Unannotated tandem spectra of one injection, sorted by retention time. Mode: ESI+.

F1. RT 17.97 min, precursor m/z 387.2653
57.0715	6;
71.0711	3;
71.0862	5;
86.0963	28;
87.1010	2;
125.0016	2;
133.0868	2;
162.9438	2;
163.0162	10;
166.0658	3;
181.0273	2;
239.2427	6;
294.1838	7;
295.1957	100;
296.1975	22;
297.1997	3;
323.2281	3;
370.8982	2

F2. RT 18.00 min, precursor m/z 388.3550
57.0715	14;
71.0831	16;
81.0538	13;
81.0718	13;
86.0964	59;
87.1003	56;
95.0832	16;
163.0157	16;
166.0605	15;
181.0242	13;
295.1932	100;
296.1976	21;
297.1711	16;
297.1936	22;
299.1860	42;
323.1635	14;
324.2159	18;
388.3543	38

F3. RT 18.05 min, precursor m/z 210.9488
134.9606	4;
135.0632	2;
151.1446	7;
161.0243	6;
170.9529	2;
178.8859	7;
178.9598	11;
178.9778	2;
179.0620	2;
191.0513	7;
192.9429	18;
193.0428	1;
194.0194	4;
201.9872	31;
202.0144	4;
202.0404	1;
210.9480	100

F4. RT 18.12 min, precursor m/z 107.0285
59.0053	5;
74.9315	62;
74.9988	11;
77.0175	23;
84.9577	10;
89.0190	4;
89.0902	1;
107.0282	100

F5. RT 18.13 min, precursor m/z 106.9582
74.9308	100;
74.9756	1;
75.0009	7;
77.0169	60;
81.9624	2;
87.0303	6;
88.0234	5;
89.0181	18;
97.9764	15;
106.9580	67

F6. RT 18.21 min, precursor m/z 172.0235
76.9284	6;
84.9563	10;
97.0996	13;
138.9473	5;
139.9389	2;
143.9634	2;
144.9100	4;
146.9591	3;
148.9772	6;
149.0147	1;
154.0128	7;
154.0325	19;
154.9999	1;
155.9386	6;
162.9258	8;
162.9513	6;
167.1261	1;
172.0265	100

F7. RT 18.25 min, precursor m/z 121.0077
61.0389	2;
64.9784	1;
72.9344	3;
86.9546	9;
88.9527	100;
88.9849	3;
89.0144	4;
90.9922	4;
91.0327	9;
93.0127	5;
106.9647	4;
107.0276	4;
111.9689	2;
121.0069	60

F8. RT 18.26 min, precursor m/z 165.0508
56.9418	40;
73.0022	11;
86.9526	28;
86.9751	11;
87.0183	9;
88.9687	81;
98.9591	18;
100.9318	34;
103.0143	100;
110.9477	11;
117.0299	39;
119.0080	10;
123.0824	9;
132.9022	24;
133.0244	32;
146.9350	16;
147.0385	21;
149.9584	8

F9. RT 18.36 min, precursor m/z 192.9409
68.0114	6;
84.9591	3;
121.0102	7;
131.0062	4;
137.0356	7;
146.9766	4;
160.9494	8;
160.9930	19;
161.0179	19;
161.0500	1;
174.9801	4;
175.0064	3;
175.0983	9;
183.9083	1;
192.9409	100

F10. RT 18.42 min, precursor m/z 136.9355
55.0848	2;
88.9317	4;
90.9506	57;
92.9636	13;
98.9868	7;
100.9722	11;
104.9353	20;
104.9931	7;
106.9466	2;
108.9318	4;
108.9688	6;
118.9202	21;
118.9541	21;
119.0094	100;
119.0667	2;
120.9489	20;
127.9387	16;
134.9346	10

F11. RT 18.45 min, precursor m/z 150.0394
55.9323	10;
84.9593	43;
85.9639	5;
87.9601	18;
99.9615	4;
102.9476	40;
104.9637	26;
114.0689	4;
116.9863	31;
117.9714	100;
117.9876	70;
119.9502	20;
119.9880	81;
121.0071	5;
131.9035	5;
132.0291	17;
133.0279	4;
150.0390	75

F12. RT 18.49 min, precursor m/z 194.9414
84.9585	27;
86.9586	4;
116.9832	10;
130.9455	3;
130.9655	21;
160.9377	5;
162.9392	9;
162.9987	5;
163.0146	6;
166.9381	3;
167.9096	5;
169.9113	7;
176.9480	4;
176.9675	4;
177.0315	37;
177.0827	14;
184.9542	5;
194.9377	100

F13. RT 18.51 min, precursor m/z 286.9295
177.9086	16;
182.9056	17;
206.9055	24;
214.8915	15;
222.9144	52;
224.9119	27;
234.9516	23;
236.9373	50;
237.0033	17;
240.9570	14;
242.9213	16;
248.9109	16;
250.9120	100;
250.9467	26;
250.9798	21;
268.9208	67;
268.9511	15;
269.0233	21

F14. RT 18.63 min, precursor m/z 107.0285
56.9654	7;
59.0074	59;
60.9867	4;
70.9781	14;
74.9313	32;
75.0021	100;
75.0274	15;
77.0163	44;
77.0452	1;
88.9639	2;
89.0194	68;
107.0269	11

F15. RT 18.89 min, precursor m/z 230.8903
120.9627	7;
154.9177	3;
156.8916	5;
180.9767	4;
184.8620	14;
186.8973	10;
198.9073	6;
198.9399	44;
198.9597	21;
198.9856	32;
199.0173	6;
205.9066	15;
212.9204	4;
212.9420	12;
212.9700	2;
213.0001	19;
214.9536	5;
230.8908	100

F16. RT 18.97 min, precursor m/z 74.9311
50.9703	6;
57.4753	2;
64.9964	3;
74.9310	100

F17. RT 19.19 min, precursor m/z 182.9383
84.9577	13;
86.9541	10;
96.9962	4;
108.9810	10;
118.9215	8;
136.9341	57;
136.9824	6;
143.9353	11;
147.0416	8;
150.9484	24;
159.9396	11;
164.9249	6;
164.9427	20;
164.9730	8;
165.0493	14;
165.9709	10;
173.9039	21;
182.9397	100

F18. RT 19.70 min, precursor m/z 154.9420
80.9931	2;
81.0187	3;
84.9589	8;
90.8998	3;
94.9603	9;
95.0078	4;
108.9873	3;
109.0248	4;
110.9754	2;
119.0106	4;
123.0047	85;
124.9715	18;
136.9310	100;
136.9784	20;
137.0172	14;
145.9530	16;
152.9474	2;
154.9422	24

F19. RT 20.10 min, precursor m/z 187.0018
84.9609	64;
85.0286	17;
108.9688	69;
118.9237	34;
122.9140	22;
122.9538	59;
124.9608	17;
125.1248	37;
136.9316	91;
136.9874	53;
138.9787	100;
140.9545	46;
149.9299	57;
150.9491	26;
154.9764	30;
156.9889	16;
169.0024	59;
177.9030	30

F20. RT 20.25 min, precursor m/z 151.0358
56.9417	10;
60.9840	12;
72.9858	11;
84.9578	14;
86.9563	29;
88.9997	61;
100.9323	18;
100.9535	10;
102.9401	8;
102.9697	9;
103.0147	100;
104.9579	21;
104.9949	14;
118.9203	25;
119.0091	23;
122.9579	16;
132.9047	46;
132.9889	25

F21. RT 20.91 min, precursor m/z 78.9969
50.9811	5;
54.9844	8;
60.9490	6;
60.9858	38;
61.3406	2;
76.9981	16;
78.9959	100

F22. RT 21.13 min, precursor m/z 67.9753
56.9627	2;
58.9697	100;
59.0105	2;
59.4683	12;
67.9747	35

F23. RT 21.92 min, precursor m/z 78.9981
60.9870	52;
61.0112	2;
61.0283	6;
74.9261	1;
78.9970	100

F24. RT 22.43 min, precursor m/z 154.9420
62.9809	8;
84.9592	19;
92.9639	4;
95.0076	12;
98.9179	4;
108.9912	7;
110.9921	7;
118.9613	2;
122.9300	7;
123.0035	50;
124.0133	1;
124.9639	9;
126.9875	11;
136.9316	100;
136.9783	23;
137.0214	5;
137.0593	3;
138.1570	1

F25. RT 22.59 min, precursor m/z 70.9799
56.5961	2;
70.9804	100

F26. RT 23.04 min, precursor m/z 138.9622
62.9796	17;
64.9985	6;
68.9844	8;
72.9846	5;
74.9383	8;
75.0015	9;
76.9512	10;
76.9704	15;
78.9857	11;
80.9915	15;
84.9591	15;
90.9932	45;
92.9487	9;
93.0084	8;
95.0353	7;
120.9254	24;
120.9543	100;
130.9580	7

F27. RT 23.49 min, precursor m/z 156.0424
78.9841	6;
96.9951	11;
123.0078	3;
137.9682	9;
140.0418	12;
140.0750	1;
146.9771	8;
156.0435	100

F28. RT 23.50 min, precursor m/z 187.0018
124.9637	9;
136.9258	4;
140.9216	9;
158.9051	5;
168.9348	8;
168.9557	43;
168.9905	23;
169.0821	7;
169.2159	2;
171.0211	4;
187.0034	100

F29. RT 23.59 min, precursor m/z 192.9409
84.9599	15;
84.9853	1;
88.0787	4;
128.9652	20;
146.9399	3;
146.9746	17;
147.0310	2;
160.9537	10;
160.9927	1;
174.9668	8;
182.9335	10;
192.9404	100

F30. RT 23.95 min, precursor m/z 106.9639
56.9652	1;
59.0077	44;
60.9559	5;
60.9870	27;
62.9836	4;
70.9391	1;
70.9799	26;
74.9318	7;
75.0019	66;
75.0485	1;
76.0664	1;
77.0172	13;
78.9850	16;
78.9938	9;
79.9557	3;
88.9528	100;
88.9875	7;
89.0181	15

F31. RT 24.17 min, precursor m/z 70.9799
55.0008	29;
61.9620	7;
70.9814	100

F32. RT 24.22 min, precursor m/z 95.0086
62.9810	2;
76.9268	4;
76.9396	1;
76.9642	6;
76.9984	18;
77.0914	1;
80.9939	10;
90.9958	9;
92.9897	6;
95.0087	100

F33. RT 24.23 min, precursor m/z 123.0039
60.9866	1;
76.9958	15;
86.9645	4;
92.9950	7;
95.0082	60;
95.0448	1;
123.0033	100

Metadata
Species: Mus musculus
Mass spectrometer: 6545 Q-TOF LC/MS
Sample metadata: health: ARDS; treatment: ARDS, LPS; material: bronchoalveolar lavage fluid; latitude and longitude as deposited: 40.00 N, 83.02 W; extract: chloroform-methanol-water (1:3:1)
Study: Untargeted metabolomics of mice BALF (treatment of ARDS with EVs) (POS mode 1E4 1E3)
